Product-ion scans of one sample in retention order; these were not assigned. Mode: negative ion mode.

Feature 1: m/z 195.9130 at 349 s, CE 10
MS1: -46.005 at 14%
(58.4289; 100)
(168.9066; 66)

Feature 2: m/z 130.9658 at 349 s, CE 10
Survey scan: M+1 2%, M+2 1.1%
(64.5342; 100)

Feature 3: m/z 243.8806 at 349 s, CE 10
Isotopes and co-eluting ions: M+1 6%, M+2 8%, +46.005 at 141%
(130.0595; 32)
(130.9649; 92)
(154.8756; 30)
(179.9345; 44)
(200.8778; 100)
(225.8737; 56)

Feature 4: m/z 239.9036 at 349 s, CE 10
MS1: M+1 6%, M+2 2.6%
(130.9698; 33)
(131.8958; 52)
(131.8986; 100)
(131.9121; 56)
(148.9007; 50)
(150.9127; 23)
(194.9094; 22)

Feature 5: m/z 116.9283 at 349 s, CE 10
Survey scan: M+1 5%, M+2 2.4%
(99.9233; 100)
(99.9321; 29)
(106.0106; 35)
(116.9293; 90)

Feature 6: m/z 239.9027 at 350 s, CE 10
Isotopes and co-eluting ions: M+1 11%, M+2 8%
(130.9655; 100)
(132.9074; 44)
(149.9064; 51)
(150.9119; 40)
(151.9262; 27)
(174.9543; 42)
(195.9118; 21)
(222.2643; 28)
(225.8693; 62)

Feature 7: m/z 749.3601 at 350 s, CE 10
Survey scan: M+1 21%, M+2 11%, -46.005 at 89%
(161.8201; 10)
(288.7704; 17)
(501.7040; 19)
(502.9417; 12)
(560.6031; 11)
(626.3298; 28)
(643.3257; 21)
(643.3513; 10)
(643.3679; 21)
(661.3500; 19)
(662.3449; 13)
(703.3458; 100)
(703.3907; 10)
(703.9296; 21)
(704.3416; 9)
(704.3508; 24)
(704.3704; 26)
(732.9874; 27)

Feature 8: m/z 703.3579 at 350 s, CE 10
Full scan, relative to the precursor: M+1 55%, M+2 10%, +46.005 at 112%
(143.8218; 25)
(297.0836; 16)
(528.7192; 17)
(558.4769; 12)
(624.2819; 15)
(634.6677; 16)
(643.3434; 21)
(659.3383; 55)
(661.3312; 37)
(661.3774; 19)
(663.3516; 25)
(703.3522; 100)

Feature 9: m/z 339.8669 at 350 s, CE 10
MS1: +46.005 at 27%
(167.8796; 57)
(184.8597; 67)
(212.9014; 33)
(225.8720; 52)
(259.0912; 61)
(321.8599; 100)

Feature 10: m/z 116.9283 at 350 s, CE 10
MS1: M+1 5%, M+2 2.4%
(99.9253; 62)
(116.9276; 100)

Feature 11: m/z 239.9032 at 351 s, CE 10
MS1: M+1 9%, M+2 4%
(58.9963; 55)
(83.0336; 49)
(86.9772; 48)
(89.9131; 52)
(90.0080; 59)
(102.9688; 45)
(116.9135; 57)
(130.9647; 32)
(133.1552; 38)
(137.1221; 20)
(138.1735; 60)
(139.1815; 20)
(148.8967; 24)
(149.9029; 77)
(149.9092; 81)
(151.1693; 74)
(154.1839; 100)
(166.9955; 35)
(176.2173; 40)
(206.8835; 37)
(208.8716; 48)
(227.9461; 28)

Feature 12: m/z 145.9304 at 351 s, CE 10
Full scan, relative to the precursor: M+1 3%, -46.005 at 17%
(145.8945; 100)

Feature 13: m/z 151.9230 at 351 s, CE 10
(60.0237; 100)

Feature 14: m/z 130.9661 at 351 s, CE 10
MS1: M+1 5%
(65.3463; 100)

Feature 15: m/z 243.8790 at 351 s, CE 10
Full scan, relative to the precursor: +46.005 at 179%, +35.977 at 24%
(130.9624; 81)
(145.9372; 84)
(146.9647; 63)
(147.8926; 51)
(174.9590; 40)
(207.8547; 84)
(226.8373; 100)

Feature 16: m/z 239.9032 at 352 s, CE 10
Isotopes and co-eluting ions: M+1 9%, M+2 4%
(86.9746; 59)
(115.9228; 39)
(133.9309; 37)
(149.9084; 78)
(150.9158; 100)
(151.8696; 18)
(151.8990; 41)
(174.9543; 34)
(222.8476; 67)
(222.8596; 30)

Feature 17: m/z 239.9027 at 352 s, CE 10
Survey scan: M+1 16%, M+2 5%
(130.9647; 32)
(132.9068; 60)
(133.9048; 60)
(136.9421; 56)
(146.9638; 100)
(222.8454; 51)

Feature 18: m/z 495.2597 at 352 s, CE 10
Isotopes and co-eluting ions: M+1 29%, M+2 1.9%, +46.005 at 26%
(144.9224; 29)
(222.8481; 72)
(236.0789; 21)
(281.8013; 49)
(322.8057; 20)
(342.8178; 15)
(393.7691; 14)
(476.7088; 100)
(495.2638; 26)

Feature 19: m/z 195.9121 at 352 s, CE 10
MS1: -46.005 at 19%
(54.2810; 100)

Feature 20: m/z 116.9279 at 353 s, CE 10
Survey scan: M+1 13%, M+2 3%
(56.1242; 25)
(57.2260; 55)
(64.5103; 22)
(65.1556; 48)
(69.5538; 30)
(77.6890; 43)
(79.6987; 34)
(86.5778; 100)
(94.4364; 19)
(103.1739; 27)
(103.8425; 44)
(106.6565; 21)
(112.4291; 40)
(116.9306; 56)

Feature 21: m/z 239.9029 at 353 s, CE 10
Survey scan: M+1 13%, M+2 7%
(68.9991; 32)
(102.9342; 26)
(149.9083; 66)
(166.9125; 59)
(174.9571; 100)
(205.8622; 23)
(222.1199; 18)

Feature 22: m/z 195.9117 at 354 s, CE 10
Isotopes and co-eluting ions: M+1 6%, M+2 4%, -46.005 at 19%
(94.9797; 100)
(151.9234; 93)

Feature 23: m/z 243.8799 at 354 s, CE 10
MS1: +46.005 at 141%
(131.9680; 100)
(156.8853; 30)
(184.8759; 74)
(208.8629; 49)

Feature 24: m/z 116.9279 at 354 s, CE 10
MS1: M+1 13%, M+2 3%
(99.9273; 46)
(116.9257; 26)
(116.9295; 100)

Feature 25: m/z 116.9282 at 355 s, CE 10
(57.9253; 34)
(93.8772; 89)
(99.9242; 100)
(116.9276; 34)

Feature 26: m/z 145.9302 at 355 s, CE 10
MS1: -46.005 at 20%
(100.9314; 100)

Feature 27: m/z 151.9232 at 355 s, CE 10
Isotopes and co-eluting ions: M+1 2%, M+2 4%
(107.9506; 59)
(110.9832; 100)

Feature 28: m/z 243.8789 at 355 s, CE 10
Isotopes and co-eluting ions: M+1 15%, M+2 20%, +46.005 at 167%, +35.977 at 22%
(131.8966; 35)
(146.9597; 100)
(200.8843; 49)
(225.8686; 76)

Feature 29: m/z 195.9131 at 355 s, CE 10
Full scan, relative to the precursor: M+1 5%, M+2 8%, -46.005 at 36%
(133.7744; 100)

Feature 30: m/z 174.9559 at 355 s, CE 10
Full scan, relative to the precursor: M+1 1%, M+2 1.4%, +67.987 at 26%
(86.9784; 100)

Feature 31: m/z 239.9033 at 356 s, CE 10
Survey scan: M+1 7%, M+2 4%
(54.0043; 15)
(67.9509; 58)
(89.8649; 90)
(148.9020; 27)
(150.9258; 22)
(151.8949; 16)
(151.9230; 19)
(174.9545; 51)
(174.9599; 20)
(177.0958; 74)
(177.8403; 46)
(197.8871; 100)
(199.2374; 93)
(208.1306; 32)
(215.1699; 50)
(231.8951; 50)

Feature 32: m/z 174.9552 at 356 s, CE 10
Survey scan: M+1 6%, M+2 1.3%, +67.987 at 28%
(146.9611; 44)
(174.9557; 100)

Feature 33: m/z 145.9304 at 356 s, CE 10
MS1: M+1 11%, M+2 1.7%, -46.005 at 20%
(127.9012; 90)
(133.2255; 100)

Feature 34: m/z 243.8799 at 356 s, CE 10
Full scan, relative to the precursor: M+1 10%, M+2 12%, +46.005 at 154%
(147.8917; 100)

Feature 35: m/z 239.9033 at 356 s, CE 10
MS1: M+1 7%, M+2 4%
(130.9622; 44)
(133.9021; 38)
(162.8943; 44)
(174.9543; 54)
(176.9173; 56)
(187.0426; 100)

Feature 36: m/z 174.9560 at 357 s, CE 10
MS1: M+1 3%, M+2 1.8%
(70.9556; 32)
(90.0868; 68)
(107.9291; 41)
(142.9554; 39)
(171.0508; 100)

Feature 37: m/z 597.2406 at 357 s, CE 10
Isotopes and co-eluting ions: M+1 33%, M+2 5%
(267.0904; 42)
(272.8798; 29)
(323.0927; 41)
(352.7350; 20)
(382.0249; 24)
(400.7007; 22)
(439.7990; 26)
(490.8541; 24)
(494.7404; 17)
(597.2366; 100)

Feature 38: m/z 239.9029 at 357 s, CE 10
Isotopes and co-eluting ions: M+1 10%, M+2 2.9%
(99.9302; 49)
(134.8673; 87)
(148.9208; 54)
(149.9064; 100)
(151.9046; 56)
(174.9612; 72)
(194.9094; 95)

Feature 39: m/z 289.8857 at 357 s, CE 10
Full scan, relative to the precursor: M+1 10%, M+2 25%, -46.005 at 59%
(201.9608; 100)
(207.2437; 39)
(243.8792; 75)
(247.0247; 53)

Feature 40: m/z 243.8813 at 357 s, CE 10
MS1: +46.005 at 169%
(117.9960; 67)
(200.8825; 100)
(200.8937; 60)
(207.8549; 58)
(208.8723; 47)
(226.8027; 23)
(226.8636; 35)

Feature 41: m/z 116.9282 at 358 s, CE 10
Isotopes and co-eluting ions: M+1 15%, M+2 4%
(99.9257; 19)
(100.9311; 20)
(116.9260; 100)
(116.9300; 18)

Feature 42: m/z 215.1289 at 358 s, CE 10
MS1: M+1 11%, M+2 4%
(153.1304; 73)
(197.1158; 100)

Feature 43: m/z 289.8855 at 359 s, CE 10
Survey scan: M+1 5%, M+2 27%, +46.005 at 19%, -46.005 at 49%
(115.9882; 51)
(157.8944; 62)
(201.8892; 35)
(213.0119; 42)
(226.8720; 89)
(243.8792; 31)
(245.9057; 100)

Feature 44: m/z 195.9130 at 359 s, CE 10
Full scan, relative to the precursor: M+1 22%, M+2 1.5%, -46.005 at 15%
(159.8895; 100)
(163.1186; 48)
(189.5040; 52)

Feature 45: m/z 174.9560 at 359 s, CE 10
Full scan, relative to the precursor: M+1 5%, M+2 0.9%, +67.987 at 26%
(86.9749; 93)
(130.9680; 100)

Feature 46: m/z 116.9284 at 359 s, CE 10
(83.0707; 46)
(99.9234; 60)
(106.0371; 68)
(116.9255; 51)
(116.9296; 100)

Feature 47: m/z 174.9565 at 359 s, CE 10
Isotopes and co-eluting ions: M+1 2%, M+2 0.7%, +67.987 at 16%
(118.0405; 52)
(174.9582; 100)

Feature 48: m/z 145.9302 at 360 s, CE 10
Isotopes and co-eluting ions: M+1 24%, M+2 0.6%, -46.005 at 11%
(56.3753; 100)
(123.5469; 100)

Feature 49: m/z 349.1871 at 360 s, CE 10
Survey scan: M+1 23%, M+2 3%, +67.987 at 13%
(54.0334; 13)
(141.1273; 26)
(172.9548; 10)
(187.1360; 58)
(188.1352; 15)
(218.8683; 14)
(265.8272; 27)
(302.9348; 23)
(349.1891; 100)

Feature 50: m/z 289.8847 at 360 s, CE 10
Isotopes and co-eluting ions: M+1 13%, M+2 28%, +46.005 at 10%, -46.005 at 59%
(127.9601; 41)
(154.9921; 46)
(209.8750; 83)
(226.8781; 98)
(243.8810; 100)
(245.8586; 41)
(245.8962; 59)

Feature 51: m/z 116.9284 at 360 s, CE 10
(99.9246; 100)
(116.9276; 29)

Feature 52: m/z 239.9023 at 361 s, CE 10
(69.0255; 27)
(120.0401; 32)
(130.9708; 90)
(130.9847; 31)
(132.9059; 100)
(150.9094; 29)
(150.9148; 33)
(178.9029; 87)
(195.1827; 35)
(197.8087; 27)

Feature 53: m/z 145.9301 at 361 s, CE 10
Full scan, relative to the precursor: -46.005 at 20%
(100.9336; 100)

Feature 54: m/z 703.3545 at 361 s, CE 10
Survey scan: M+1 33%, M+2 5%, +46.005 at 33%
(205.1597; 31)
(416.8186; 21)
(435.6980; 13)
(448.7700; 25)
(455.7056; 36)
(590.7454; 15)
(621.3503; 12)
(643.3285; 46)
(644.3261; 26)
(658.7137; 30)
(661.3444; 89)
(703.3638; 100)

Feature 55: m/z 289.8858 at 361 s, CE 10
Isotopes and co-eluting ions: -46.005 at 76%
(76.8914; 31)
(212.8306; 51)
(225.8706; 39)
(227.8882; 100)
(243.8779; 49)
(245.8568; 29)

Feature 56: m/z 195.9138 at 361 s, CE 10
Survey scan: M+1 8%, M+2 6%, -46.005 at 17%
(75.8728; 78)
(149.9077; 100)
(159.8904; 100)

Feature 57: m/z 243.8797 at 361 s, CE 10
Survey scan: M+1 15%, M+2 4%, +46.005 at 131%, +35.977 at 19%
(116.9276; 54)
(174.9625; 100)
(178.9472; 46)
(207.8578; 13)
(208.8722; 32)
(225.8744; 62)

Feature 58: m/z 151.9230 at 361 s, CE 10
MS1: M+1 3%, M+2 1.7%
(54.7510; 100)
(115.9016; 33)

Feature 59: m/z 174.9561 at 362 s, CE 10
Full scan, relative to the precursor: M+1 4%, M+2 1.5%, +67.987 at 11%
(50.9827; 59)
(59.9015; 63)
(118.9655; 63)
(123.9928; 100)
(151.8405; 49)
(158.8032; 41)
(167.1858; 41)

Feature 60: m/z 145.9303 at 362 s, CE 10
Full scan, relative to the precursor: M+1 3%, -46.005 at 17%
(78.3345; 100)

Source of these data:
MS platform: Waters SYNAPT G2-S
